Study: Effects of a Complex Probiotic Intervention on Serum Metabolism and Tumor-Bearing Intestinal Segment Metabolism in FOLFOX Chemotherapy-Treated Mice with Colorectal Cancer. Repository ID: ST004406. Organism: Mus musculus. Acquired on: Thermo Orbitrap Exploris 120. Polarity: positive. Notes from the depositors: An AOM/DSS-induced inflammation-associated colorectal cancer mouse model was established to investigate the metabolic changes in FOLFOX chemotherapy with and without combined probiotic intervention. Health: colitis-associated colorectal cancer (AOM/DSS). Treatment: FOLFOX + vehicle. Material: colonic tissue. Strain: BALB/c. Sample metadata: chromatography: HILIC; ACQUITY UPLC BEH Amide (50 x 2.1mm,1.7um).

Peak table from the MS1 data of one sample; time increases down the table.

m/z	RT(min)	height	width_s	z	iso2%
280.865	3.05	8.4e5	3	-	-
510.741	3.05	8.2e5	5	-	-
534.784	3.05	6.9e5	5	-	-
572.738	3.05	6.7e5	5	-	-
276.850	3.05	6.4e5	5	-	-
376.807	3.05	6.2e5	5	-	-
380.839	3.05	4.2e5	3	-	-
810.623	3.05	4.2e5	4	-	-
730.742	3.05	3.9e5	4	-	-
136.952	3.05	3.3e5	5	-	-
566.708	3.05	3.1e5	4	-	-
574.742	3.05	2.7e5	3	-	-
98.926	3.05	2.3e5	7	-	-
414.762	3.06	1.3e6	5	-	-
474.764	3.06	1.2e6	5	-	-
222.823	3.06	7.9e5	5	-	-
634.740	3.06	7.5e5	3	-	-
672.696	3.06	6.2e5	5	-	-
476.763	3.06	5.5e5	7	-	-
184.885	3.06	4.5e5	3	-	-
512.720	3.06	3.4e5	4	-	-
224.821	3.06	3.4e5	4	-	-
468.731	3.06	2.8e5	3	-	-
416.761	3.06	2.5e5	6	-	-
140.877	3.06	2.4e5	3	-	-
203.982	3.06	2.1e5	7	-	-
178.863	3.06	2.0e5	5	-	-
436.809	3.06	2.0e5	3	-	-
276.831	3.08	9.3e5	6	-	-
305.093	3.08	8.0e5	2	-	-
636.719	3.08	5.8e5	5	-	-
674.675	3.08	5.4e5	5	-	-
378.786	3.08	5.2e5	5	-	-
138.919	3.08	4.6e5	7	-	-
536.764	3.08	4.0e5	5	-	-
574.719	3.08	3.9e5	7	-	-
338.832	3.08	3.2e5	7	-	-
278.829	3.08	3.1e5	5	-	-
616.653	3.08	2.2e5	5	-	-
550.676	3.08	2.0e5	5	-	-
376.788	3.09	1.3e6	5	-	-
179.982	3.09	9.8e5	3	-	-
234.840	3.09	8.9e5	7	-	-
452.699	3.09	5.6e5	5	-	-
129.113	3.09	5.3e5	14	-	-
373.133	3.09	4.5e5	4	-	-
438.788	3.09	2.8e5	6	-	-
370.754	3.10	2.5e6	5	-	-
104.070	3.10	1.7e6	4	-	-
476.744	3.10	1.7e6	5	-	-
414.743	3.10	1.6e6	6	-	-
372.752	3.10	1.1e6	5	-	-
416.742	3.10	8.1e5	5	-	-
514.699	3.10	7.8e5	5	-	-
94.932	3.10	5.8e5	7	-	-
174.123	3.10	5.2e5	5	-	-
838.612	3.10	4.6e5	5	1	71
318.783	3.10	4.6e5	5	-	-
538.743	3.10	4.3e5	5	-	-
614.653	3.10	4.2e5	4	-	-
350.896	3.10	3.0e5	8	-	-
120.048	3.10	2.8e5	5	-	-
396.790	3.10	2.4e5	10	-	-
255.145	3.10	2.3e5	3	-	-
374.750	3.10	2.2e5	5	-	-
612.676	3.10	1.9e5	4	-	-
480.740	3.10	1.9e5	4	-	-
120.096	3.10	1.7e5	11	-	-
580.696	3.10	1.7e5	4	-	-
432.841	3.10	1.6e5	4	-	-
638.699	3.11	1.9e6	5	1	55
576.699	3.11	1.3e6	5	1	55
676.653	3.11	1.0e6	5	1	72
162.112	3.11	1.0e6	3	-	-
204.133	3.11	1.0e6	3	-	-
478.742	3.11	7.5e5	5	-	-
738.655	3.11	6.4e5	4	1	57
776.610	3.11	6.1e5	4	1	85
876.569	3.11	5.3e5	4	1	79
227.032	3.11	4.6e5	3	-	-
516.698	3.11	4.2e5	5	-	-
814.569	3.11	3.0e5	4	-	-
642.697	3.11	2.9e5	4	-	-
454.698	3.11	2.7e5	5	-	-
622.726	3.11	2.4e5	9	-	-
540.742	3.11	2.4e5	5	-	-
680.651	3.11	2.2e5	5	-	-
417.737	3.11	2.2e5	8	-	-
836.634	3.11	2.1e5	5	-	-
780.608	3.11	2.1e5	4	-	-
978.524	3.11	2.0e5	3	1	-
976.534	3.11	1.9e5	5	-	-
714.611	3.11	1.9e5	4	-	-
277.104	3.11	1.8e5	5	-	-
199.001	3.11	1.8e5	13	-	-
660.680	3.11	1.7e5	7	-	-
514.841	3.11	1.7e5	4	-	-
775.629	3.11	1.6e5	4	-	-
117.102	3.12	9.6e5	10	-	-
256.082	3.12	9.2e5	3	1	-
